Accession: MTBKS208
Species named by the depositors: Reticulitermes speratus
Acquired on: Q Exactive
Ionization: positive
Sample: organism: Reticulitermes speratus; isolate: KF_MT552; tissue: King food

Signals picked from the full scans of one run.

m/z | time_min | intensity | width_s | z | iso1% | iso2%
325.178 | 38.05 | 4.3e4 | 95 | - | - | -
423.275 | 38.08 | 9.2e4 | 173 | - | - | -
430.244 | 38.08 | 4.8e4 | 41 | - | - | -
238.064 | 38.08 | 4.8e4 | 12 | - | - | -
586.466 | 38.08 | 4.7e4 | 25 | - | - | -
552.514 | 38.11 | 8.0e4 | 8 | 1 | 50 | -
760.586 | 38.17 | 1.5e5 | 12 | 1 | 52 | -
285.154 | 38.17 | 4.7e4 | 212 | - | - | -
607.469 | 38.17 | 4.3e4 | 10 | - | - | -
574.556 | 38.19 | 1.3e5 | 8 | 1 | 43 | -
304.196 | 38.19 | 8.7e4 | 17 | - | - | -
269.175 | 38.19 | 4.3e4 | 150 | - | - | -
626.536 | 38.22 | 7.6e4 | 9 | - | - | -
752.556 | 38.22 | 7.1e4 | 8 | - | - | -
265.216 | 38.22 | 4.1e4 | 225 | - | - | -
662.573 | 38.22 | 4.1e4 | 9 | - | - | -
688.609 | 38.28 | 2.2e5 | 9 | 1 | 41 | -
693.564 | 38.28 | 6.7e4 | 10 | - | - | -
420.319 | 38.28 | 4.8e4 | 223 | - | - | -
304.277 | 38.32 | 8.9e4 | 199 | - | - | -
629.512 | 38.32 | 6.3e4 | 10 | - | - | -
617.512 | 38.39 | 2.3e5 | 8 | 1 | 30 | -
530.515 | 38.39 | 1.3e5 | 8 | 1 | 37 | -
633.486 | 38.39 | 1.2e5 | 9 | - | - | -
698.255 | 38.43 | 1.6e5 | 9 | - | - | -
304.298 | 38.43 | 1.6e5 | 9 | - | - | -
699.257 | 38.43 | 1.3e5 | 9 | 1 | 64 | -
304.191 | 38.43 | 1.2e5 | 14 | - | - | -
507.475 | 38.43 | 4.2e4 | 8 | - | - | -
502.519 | 38.46 | 1.6e5 | 11 | 1 | 28 | -
485.493 | 38.46 | 5.5e4 | 9 | - | - | -
569.515 | 38.52 | 6.2e4 | 10 | - | - | -
446.291 | 38.52 | 3.9e4 | 47 | - | - | -
304.307 | 38.55 | 1.9e5 | 23 | 1 | 17 | -
304.194 | 38.55 | 1.5e5 | 19 | 1 | 18 | -
304.185 | 38.55 | 1.1e5 | 22 | - | - | -
464.249 | 38.55 | 5.6e4 | 78 | - | - | -
290.231 | 38.55 | 5.4e4 | 49 | - | - | -
423.777 | 38.55 | 4.9e4 | 47 | - | - | -
446.239 | 38.55 | 4.7e4 | 100 | - | - | -
287.276 | 38.55 | 4.6e4 | 27 | - | - | -
374.326 | 38.55 | 4.4e4 | 27 | - | - | -
287.171 | 38.55 | 4.0e4 | 24 | - | - | -
816.648 | 38.59 | 7.1e4 | 8 | - | - | -
304.318 | 38.59 | 5.6e4 | 21 | - | - | -
679.431 | 38.62 | 1.6e5 | 11 | 1 | 56 | -
594.583 | 38.65 | 8.9e4 | 7 | - | - | -
764.640 | 38.65 | 4.1e4 | 21 | - | - | -
482.406 | 38.65 | 4.1e4 | 38 | - | - | -
490.265 | 38.65 | 4.1e4 | 8 | - | - | -
693.564 | 38.68 | 1.7e5 | 13 | 1 | 55 | -
595.529 | 38.68 | 6.3e4 | 9 | - | - | -
698.593 | 38.68 | 6.1e4 | 17 | - | - | -
756.635 | 38.68 | 5.1e4 | 17 | - | - | -
653.573 | 38.68 | 4.4e4 | 7 | - | - | -
313.273 | 38.71 | 2.0e5 | 23 | - | - | -
626.572 | 38.71 | 6.1e4 | 11 | - | - | -
253.143 | 38.74 | 4.1e4 | 66 | - | - | -
388.233 | 38.74 | 3.9e4 | 89 | - | - | -
304.287 | 38.74 | 3.9e4 | 26 | - | - | -
366.212 | 38.74 | 3.9e4 | 75 | - | - | -
664.624 | 38.77 | 4.6e4 | 7 | - | - | -
232.154 | 38.77 | 4.6e4 | 21 | - | - | -
309.204 | 38.80 | 1.1e5 | 397 | - | - | -
318.263 | 38.80 | 4.8e4 | 39 | - | - | -
640.552 | 38.83 | 4.3e4 | 10 | - | - | -
603.534 | 38.90 | 1.8e5 | 10 | 1 | 44 | -
791.659 | 38.90 | 7.6e4 | 21 | - | - | -
401.262 | 38.90 | 5.1e4 | 25 | - | - | -
678.567 | 38.93 | 1.3e5 | 6 | - | - | -
594.582 | 38.93 | 1.3e5 | 12 | - | - | -
758.606 | 38.93 | 1.0e5 | 10 | - | - | -
533.341 | 38.93 | 4.7e4 | 25 | - | - | -
304.312 | 38.96 | 8.5e4 | 32 | - | - | -
287.238 | 38.96 | 7.7e4 | 48 | - | - | -
304.293 | 38.96 | 6.4e4 | 21 | - | - | -
304.282 | 38.96 | 5.4e4 | 17 | - | - | -
373.963 | 38.96 | 4.4e4 | 172 | - | - | -
790.656 | 39.00 | 1.4e5 | 19 | - | - | -
774.601 | 39.03 | 1.1e5 | 8 | - | - | -
516.478 | 39.03 | 9.5e4 | 7 | - | - | -
522.291 | 39.03 | 4.3e4 | 157 | - | - | -
287.274 | 39.03 | 3.9e4 | 31 | - | - | -
304.189 | 39.06 | 1.2e5 | 21 | - | - | -
605.512 | 39.06 | 5.5e4 | 23 | - | - | -
360.201 | 39.09 | 4.8e4 | 325 | - | - | -
346.032 | 39.09 | 4.8e4 | 81 | - | - | -
304.297 | 39.12 | 1.4e5 | 25 | - | - | -
693.564 | 39.16 | 5.0e4 | 13 | 1 | 60 | -
336.238 | 39.19 | 4.8e4 | 76 | - | - | -
659.501 | 39.22 | 1.3e5 | 9 | - | - | -
664.588 | 39.22 | 9.6e4 | 13 | 1 | 47 | -
477.223 | 39.22 | 4.7e4 | 11 | - | - | -
341.304 | 39.22 | 3.9e4 | 8 | - | - | -
628.552 | 39.25 | 5.2e4 | 17 | - | - | -
304.196 | 39.27 | 1.4e5 | 34 | - | - | -
631.528 | 39.27 | 1.0e5 | 11 | - | - | -
379.013 | 39.31 | 1.6e5 | 19 | - | - | -
525.864 | 39.31 | 1.3e5 | 8 | - | - | -
378.978 | 39.31 | 9.7e4 | 13 | - | - | -
362.991 | 39.31 | 7.1e4 | 17 | - | - | -
393.066 | 39.31 | 5.1e4 | 30 | - | - | -
420.989 | 39.31 | 4.6e4 | 15 | - | - | -
602.572 | 39.31 | 4.6e4 | 9 | - | - | -
392.994 | 39.34 | 6.9e4 | 17 | - | - | -
304.185 | 39.37 | 1.0e5 | 33 | - | - | -
281.100 | 39.37 | 4.5e4 | 106 | - | - | -
338.218 | 39.40 | 4.0e4 | 37 | - | - | -
600.557 | 39.44 | 1.4e5 | 10 | - | - | -
490.318 | 39.47 | 4.7e4 | 17 | - | - | -
482.405 | 39.47 | 4.5e4 | 49 | - | - | -
304.277 | 39.54 | 8.4e4 | 44 | - | - | -
287.237 | 39.54 | 7.6e4 | 34 | - | - | -
631.528 | 39.59 | 1.3e5 | 9 | 1 | 46 | -
388.196 | 39.59 | 4.1e4 | 30 | - | - | -
647.502 | 39.62 | 6.0e4 | 6 | - | - | -
329.121 | 39.62 | 5.0e4 | 61 | - | - | -
648.629 | 39.62 | 4.2e4 | 9 | - | - | -
304.200 | 39.64 | 1.1e5 | 23 | - | - | -
304.292 | 39.64 | 7.0e4 | 13 | - | - | -
533.341 | 39.66 | 4.6e4 | 45 | - | - | -
304.195 | 39.69 | 1.6e5 | 20 | - | - | -
287.237 | 39.69 | 7.7e4 | 79 | - | - | -
287.172 | 39.69 | 4.3e4 | 51 | - | - | -
304.305 | 39.73 | 1.7e5 | 14 | - | - | -
654.567 | 39.73 | 6.0e4 | 7 | - | - | -
438.379 | 39.76 | 4.3e4 | 119 | - | - | -
772.274 | 39.81 | 1.2e5 | 10 | 1 | 79 | 51
352.197 | 39.81 | 4.9e4 | 23 | - | - | -
670.635 | 39.84 | 4.7e4 | 10 | - | - | -
494.297 | 39.86 | 4.3e4 | 98 | - | - | -
824.698 | 39.92 | 4.4e4 | 24 | - | - | -
716.640 | 39.94 | 6.9e4 | 7 | 1 | 36 | -
423.777 | 39.94 | 4.6e4 | 62 | - | - | -
615.575 | 39.94 | 4.2e4 | 9 | - | - | -
335.222 | 39.94 | 4.1e4 | 94 | - | - | -
304.277 | 40.01 | 8.1e4 | 20 | - | - | -
530.494 | 40.01 | 6.1e4 | 9 | - | - | -
654.567 | 40.04 | 2.3e5 | 10 | - | - | -
766.656 | 40.04 | 1.1e5 | 21 | 1 | 57 | -
652.588 | 40.04 | 6.6e4 | 36 | - | - | -
315.180 | 40.07 | 4.3e4 | 98 | - | - | -
304.288 | 40.11 | 4.4e4 | 16 | - | - | -
640.588 | 40.13 | 2.1e5 | 11 | - | - | -
792.672 | 40.13 | 2.0e5 | 24 | 1 | 56 | 16
304.201 | 40.16 | 8.5e4 | 9 | - | - | -
680.583 | 40.19 | 2.0e5 | 11 | 1 | 48 | -
374.326 | 40.19 | 4.9e4 | 37 | - | - | -
304.313 | 40.22 | 9.4e4 | 26 | - | - | -
313.273 | 40.25 | 1.0e5 | 13 | - | - | -
341.304 | 40.25 | 9.0e4 | 18 | - | - | -
597.546 | 40.31 | 5.0e4 | 7 | - | - | -
522.291 | 40.34 | 4.4e4 | 38 | - | - | -
304.304 | 40.37 | 1.4e5 | 18 | - | - | -
241.204 | 40.37 | 5.1e4 | 17 | - | - | -
304.321 | 40.37 | 4.4e4 | 34 | - | - | -
287.205 | 40.40 | 9.9e4 | 199 | - | - | -
661.517 | 40.43 | 1.9e5 | 9 | 1 | 34 | -
605.550 | 40.43 | 9.9e4 | 9 | - | - | -
343.173 | 40.47 | 6.5e4 | 176 | - | - | -
287.200 | 40.47 | 4.2e4 | 69 | - | - | -
666.603 | 40.50 | 1.1e5 | 9 | 1 | 50 | -
450.233 | 40.50 | 4.8e4 | 66 | - | - | -
423.777 | 40.53 | 4.5e4 | 10 | - | - | -
432.223 | 40.58 | 4.2e4 | 100 | - | - | -
544.509 | 40.60 | 1.6e5 | 10 | 1 | 38 | -
304.282 | 40.60 | 6.1e4 | 122 | - | - | -
287.238 | 40.64 | 8.9e4 | 62 | - | - | -
684.650 | 40.64 | 5.5e4 | 8 | - | - | -
304.193 | 40.67 | 1.7e5 | 30 | 1 | 18 | -
447.347 | 40.67 | 4.6e4 | 48 | - | - | -
287.275 | 40.67 | 4.3e4 | 81 | - | - | -
304.300 | 40.70 | 9.9e4 | 10 | - | - | -
656.583 | 40.72 | 9.1e4 | 10 | 1 | 39 | -
716.640 | 40.72 | 7.7e4 | 14 | - | - | -
624.593 | 40.75 | 1.0e5 | 8 | - | - | -
717.644 | 40.75 | 6.2e4 | 8 | - | - | -
235.137 | 40.75 | 4.0e4 | 81 | - | - | -
628.588 | 40.77 | 6.0e4 | 22 | - | - | -
304.287 | 40.77 | 5.6e4 | 36 | - | - | -
666.604 | 40.86 | 2.1e5 | 11 | 1 | 51 | -
269.063 | 40.86 | 4.2e4 | 179 | - | - | -
304.187 | 40.92 | 1.3e5 | 36 | - | - | -
654.604 | 40.92 | 5.0e4 | 16 | - | - | -
847.294 | 40.95 | 8.1e4 | 7 | - | - | -
304.321 | 40.95 | 4.3e4 | 17 | - | - | -
279.232 | 40.95 | 4.2e4 | 151 | - | - | -
460.292 | 40.95 | 4.0e4 | 51 | - | - | -
249.155 | 40.98 | 9.6e4 | 508 | - | - | -
304.292 | 40.98 | 6.7e4 | 14 | - | - | -
478.265 | 40.98 | 5.1e4 | 35 | - | - | -
401.262 | 40.98 | 4.9e4 | 67 | - | - | -
304.199 | 41.03 | 9.6e4 | 10 | - | - | -
239.128 | 41.03 | 4.5e4 | 33 | - | - | -
744.593 | 41.06 | 8.4e4 | 7 | - | - | -
394.207 | 41.09 | 4.0e4 | 71 | - | - | -
980.278 | 41.12 | 1.5e5 | 8 | 1 | 80 | 78
482.260 | 41.12 | 4.2e4 | 57 | - | - | -
454.265 | 41.15 | 4.1e4 | 97 | - | - | -
304.307 | 41.17 | 1.7e5 | 10 | - | - | -
287.238 | 41.17 | 9.4e4 | 19 | - | - | -
692.620 | 41.17 | 8.0e4 | 6 | - | - | -
434.275 | 41.17 | 4.5e4 | 51 | - | - | -
422.290 | 41.17 | 4.0e4 | 112 | - | - | -
654.604 | 41.20 | 7.7e4 | 13 | - | - | -
652.411 | 41.26 | 5.3e4 | 97 | - | - | -
253.143 | 41.26 | 4.1e4 | 44 | - | - | -
462.270 | 41.26 | 4.1e4 | 14 | - | - | -
458.162 | 41.29 | 5.2e4 | 27 | - | - | -
304.298 | 41.34 | 7.0e4 | 13 | - | - | -
468.305 | 41.34 | 4.9e4 | 31 | - | - | -
304.194 | 41.37 | 1.4e5 | 10 | - | - | -
287.171 | 41.37 | 4.1e4 | 10 | - | - | -
506.297 | 41.37 | 4.1e4 | 17 | - | - | -
423.776 | 41.37 | 4.0e4 | 10 | - | - | -
526.432 | 41.37 | 3.9e4 | 23 | - | - | -
315.180 | 41.40 | 4.0e4 | 85 | - | - | -
794.687 | 41.43 | 6.4e4 | 18 | 1 | 55 | -
558.525 | 41.43 | 6.2e4 | 7 | - | - | -
550.218 | 41.48 | 5.0e4 | 33 | - | - | -
239.164 | 41.48 | 4.3e4 | 47 | - | - | -
304.292 | 41.53 | 4.6e4 | 11 | - | - | -
698.255 | 41.53 | 4.5e4 | 23 | - | - | -
304.189 | 41.59 | 1.2e5 | 10 | - | - | -
680.619 | 41.59 | 5.8e4 | 12 | - | - | -
520.333 | 41.59 | 4.7e4 | 129 | - | - | -
468.305 | 41.59 | 4.2e4 | 11 | - | - | -
304.182 | 41.64 | 5.9e4 | 8 | - | - | -
304.310 | 41.67 | 1.4e5 | 14 | - | - | -
287.238 | 41.67 | 9.5e4 | 24 | - | - | -
304.295 | 41.67 | 5.0e4 | 12 | - | - | -
356.279 | 41.75 | 5.8e4 | 89 | - | - | -
357.236 | 41.75 | 4.6e4 | 41 | - | - | -
956.677 | 41.75 | 4.2e4 | 8 | - | - | -
473.483 | 41.78 | 6.0e4 | 8 | - | - | -
299.258 | 41.78 | 4.0e4 | 44 | - | - | -
647.559 | 41.81 | 1.4e5 | 11 | 1 | 62 | -
607.565 | 41.81 | 1.2e5 | 7 | - | - | -
663.533 | 41.81 | 1.0e5 | 9 | - | - | -
341.305 | 41.81 | 5.0e4 | 15 | - | - | -
290.231 | 41.81 | 4.0e4 | 43 | - | - | -
379.249 | 41.87 | 4.2e4 | 44 | - | - | -
668.619 | 41.96 | 5.5e4 | 13 | - | - | -
287.238 | 41.98 | 8.1e4 | 24 | - | - | -
1054.297 | 42.00 | 6.9e4 | 8 | 1 | 96 | 105
366.212 | 42.00 | 4.3e4 | 88 | - | - | -
344.034 | 42.06 | 4.1e4 | 32 | - | - | -
506.297 | 42.06 | 4.0e4 | 47 | - | - | -
374.326 | 42.06 | 4.0e4 | 100 | - | - | -
712.681 | 42.09 | 4.7e4 | 10 | - | - | -
304.282 | 42.16 | 5.2e4 | 48 | - | - | -
304.323 | 42.16 | 4.5e4 | 13 | - | - | -
304.294 | 42.19 | 1.1e5 | 13 | - | - | -
346.032 | 42.19 | 4.7e4 | 63 | - | - | -
304.303 | 42.22 | 1.2e5 | 39 | - | - | -
413.266 | 42.25 | 7.5e4 | 215 | - | - | -
684.614 | 42.25 | 6.6e4 | 8 | - | - | -
350.181 | 42.25 | 4.7e4 | 27 | - | - | -
304.198 | 42.30 | 8.2e4 | 11 | - | - | -
526.432 | 42.30 | 4.3e4 | 38 | - | - | -
388.196 | 42.35 | 4.2e4 | 29 | - | - | -
363.172 | 42.38 | 4.0e4 | 21 | - | - | -
572.540 | 42.41 | 5.4e4 | 12 | - | - | -
447.347 | 42.43 | 4.2e4 | 10 | - | - | -
304.191 | 42.45 | 1.2e5 | 19 | - | - | -
478.265 | 42.45 | 4.1e4 | 37 | - | - | -
287.237 | 42.48 | 8.1e4 | 72 | - | - | -
301.127 | 42.56 | 1.0e5 | 633 | - | - | -
445.120 | 42.56 | 7.5e4 | 78 | - | - | -
304.317 | 42.59 | 5.5e4 | 29 | - | - | -
284.295 | 42.59 | 4.1e4 | 78 | - | - | -
304.198 | 42.67 | 8.3e4 | 22 | - | - | -
812.657 | 42.75 | 5.6e4 | 6 | - | - | -
304.287 | 42.81 | 4.3e4 | 31 | - | - | -
1130.313 | 42.81 | 4.2e4 | 11 | - | - | -
304.195 | 42.83 | 1.1e5 | 31 | - | - | -
304.299 | 42.83 | 7.8e4 | 9 | - | - | -
736.645 | 42.83 | 4.9e4 | 9 | - | - | -
420.223 | 42.83 | 4.6e4 | 123 | - | - | -
698.255 | 42.83 | 4.1e4 | 83 | - | - | -
329.121 | 42.86 | 4.2e4 | 109 | - | - | -
423.777 | 42.88 | 4.4e4 | 16 | - | - | -
341.109 | 42.91 | 4.5e4 | 66 | - | - | -
396.223 | 42.91 | 4.4e4 | 77 | - | - | -
304.293 | 42.96 | 8.4e4 | 36 | - | - | -
724.646 | 42.96 | 5.6e4 | 21 | - | - | -
304.189 | 43.03 | 1.5e5 | 20 | 1 | 20 | -
304.302 | 43.03 | 1.3e5 | 13 | - | - | -
304.312 | 43.03 | 1.1e5 | 46 | - | - | -
570.458 | 43.03 | 4.2e4 | 67 | - | - | -
762.661 | 43.08 | 4.5e4 | 8 | - | - | -
304.282 | 43.10 | 6.2e4 | 21 | - | - | -
609.525 | 43.18 | 1.2e5 | 14 | 1 | 34 | -
269.175 | 43.18 | 4.3e4 | 33 | - | - | -
522.291 | 43.18 | 4.2e4 | 50 | - | - | -
812.656 | 43.24 | 6.6e4 | 10 | - | - | -
304.203 | 43.30 | 6.1e4 | 10 | - | - | -
401.262 | 43.30 | 4.4e4 | 23 | - | - | -
400.306 | 43.33 | 4.9e4 | 70 | - | - | -
379.249 | 43.41 | 4.2e4 | 30 | - | - | -
299.185 | 43.41 | 4.0e4 | 22 | - | - | -
304.198 | 43.43 | 1.0e5 | 6 | - | - | -
304.287 | 43.43 | 4.1e4 | 16 | - | - | -
330.264 | 43.43 | 4.0e4 | 33 | - | - | -
750.661 | 43.46 | 5.1e4 | 24 | - | - | -
676.298 | 43.50 | 3.9e4 | 25 | - | - | -
374.326 | 43.57 | 4.5e4 | 40 | - | - | -
304.313 | 43.65 | 8.7e4 | 21 | - | - | -
374.290 | 43.71 | 4.9e4 | 36 | - | - | -
304.282 | 43.75 | 6.5e4 | 20 | - | - | -
835.240 | 43.75 | 4.8e4 | 18 | - | - | -
652.412 | 43.75 | 4.2e4 | 104 | - | - | -
304.292 | 43.78 | 6.0e4 | 16 | - | - | -
738.661 | 43.80 | 6.6e4 | 8 | - | - | -
304.307 | 43.83 | 1.3e5 | 26 | - | - | -
304.194 | 43.83 | 1.1e5 | 16 | - | - | -
304.184 | 43.83 | 5.8e4 | 27 | - | - | -
304.263 | 43.86 | 1.4e5 | 31 | - | - | -
304.200 | 43.89 | 9.5e4 | 16 | - | - | -
394.243 | 43.89 | 4.8e4 | 108 | - | - | -
287.074 | 43.91 | 4.6e4 | 125 | - | - | -
304.313 | 44.00 | 9.3e4 | 18 | - | - | -
287.238 | 44.00 | 8.2e4 | 56 | - | - | -
304.282 | 44.00 | 5.0e4 | 17 | - | - | -
304.303 | 44.02 | 8.1e4 | 11 | - | - | -
401.262 | 44.02 | 4.5e4 | 49 | - | - | -
764.677 | 44.05 | 2.0e5 | 8 | 1 | 49 | -
304.287 | 44.05 | 4.1e4 | 23 | - | - | -
290.231 | 44.05 | 3.9e4 | 12 | - | - | -
304.317 | 44.14 | 5.4e4 | 21 | - | - | -
334.222 | 44.17 | 4.0e4 | 156 | - | - | -
468.305 | 44.19 | 4.6e4 | 97 | - | - | -
752.676 | 44.21 | 7.2e4 | 34 | 1 | 53 | -
374.327 | 44.21 | 4.6e4 | 36 | - | - | -
304.293 | 44.24 | 8.5e4 | 16 | - | - | -
304.306 | 44.27 | 1.3e5 | 8 | - | - | -
790.692 | 44.29 | 9.5e4 | 10 | 1 | 50 | -
304.297 | 44.29 | 8.1e4 | 35 | - | - | -
540.161 | 44.29 | 4.6e4 | 65 | - | - | -
239.200 | 44.38 | 4.1e4 | 60 | - | - | -
304.312 | 44.40 | 9.3e4 | 11 | - | - | -
778.692 | 44.40 | 8.9e4 | 17 | 1 | 70 | -
304.263 | 44.44 | 2.2e5 | 10 | - | - | -
740.676 | 44.51 | 6.4e4 | 10 | - | - | -
227.128 | 44.51 | 5.0e4 | 8 | - | - | -
464.127 | 44.51 | 4.4e4 | 165 | - | - | -
304.190 | 44.57 | 1.4e5 | 28 | - | - | -
670.707 | 44.62 | 6.0e4 | 7 | - | - | -
287.236 | 44.65 | 7.8e4 | 51 | - | - | -
287.208 | 44.68 | 7.3e4 | 23 | - | - | -
304.287 | 44.74 | 5.3e4 | 44 | - | - | -
262.069 | 44.77 | 4.0e4 | 23 | - | - | -
304.316 | 44.79 | 5.2e4 | 32 | - | - | -
740.676 | 44.79 | 5.0e4 | 10 | - | - | -
315.253 | 44.79 | 4.1e4 | 21 | - | - | -
304.308 | 44.87 | 1.3e5 | 11 | - | - | -
804.708 | 44.87 | 8.0e4 | 8 | - | - | -
754.692 | 44.87 | 5.8e4 | 24 | - | - | -
304.186 | 44.90 | 9.2e4 | 13 | - | - | -
335.221 | 44.90 | 4.6e4 | 18 | - | - | -
766.692 | 44.95 | 1.2e5 | 10 | 1 | 55 | -
304.193 | 44.95 | 1.0e5 | 28 | 1 | 20 | -
374.327 | 45.01 | 4.3e4 | 31 | - | - | -
302.160 | 45.01 | 4.0e4 | 93 | - | - | -
236.173 | 45.01 | 3.9e4 | 58 | - | - | -
880.719 | 45.07 | 9.9e4 | 8 | 1 | 62 | -
322.186 | 45.12 | 4.4e4 | 281 | - | - | -
304.189 | 45.14 | 7.4e4 | 9 | - | - | -
233.153 | 45.17 | 4.2e4 | 10 | - | - | -
792.708 | 45.20 | 1.9e5 | 22 | 1 | 52 | -
304.263 | 45.22 | 1.7e5 | 15 | - | - | -
780.708 | 45.32 | 1.4e5 | 10 | 1 | 59 | -
304.282 | 45.32 | 6.6e4 | 216 | - | - | -
430.244 | 45.32 | 4.1e4 | 18 | - | - | -
304.185 | 45.34 | 1.3e5 | 10 | - | - | -
304.218 | 45.40 | 2.2e5 | 96 | - | - | -
818.724 | 45.40 | 1.1e5 | 20 | 1 | 69 | -
304.194 | 45.42 | 1.1e5 | 20 | - | - | -
304.297 | 45.42 | 9.9e4 | 15 | - | - | -
844.738 | 45.47 | 6.6e4 | 18 | - | - | -
652.412 | 45.50 | 4.2e4 | 26 | - | - | -
371.316 | 45.53 | 1.0e5 | 116 | - | - | -
806.724 | 45.53 | 9.5e4 | 32 | 1 | 55 | -
896.770 | 45.62 | 8.7e4 | 10 | 1 | 86 | -
287.243 | 45.62 | 4.1e4 | 17 | - | - | -
526.432 | 45.65 | 4.6e4 | 85 | - | - | -
304.318 | 45.70 | 4.5e4 | 14 | - | - | -
506.297 | 45.70 | 4.3e4 | 37 | - | - | -
369.125 | 45.70 | 4.2e4 | 20 | - | - | -
304.296 | 45.75 | 7.0e4 | 9 | - | - | -
287.208 | 45.75 | 6.5e4 | 26 | - | - | -
304.197 | 45.77 | 1.1e5 | 35 | - | - | -
833.743 | 45.80 | 4.6e4 | 21 | - | - | -
832.739 | 45.80 | 4.3e4 | 32 | - | - | -
287.238 | 45.82 | 9.2e4 | 117 | - | - | -
304.287 | 45.82 | 5.6e4 | 42 | - | - | -
768.707 | 45.85 | 7.4e4 | 13 | 1 | 45 | -
304.303 | 45.99 | 1.4e5 | 38 | 1 | 16 | -
794.724 | 46.03 | 9.0e4 | 9 | 1 | 58 | -
304.313 | 46.09 | 6.5e4 | 27 | - | - | -
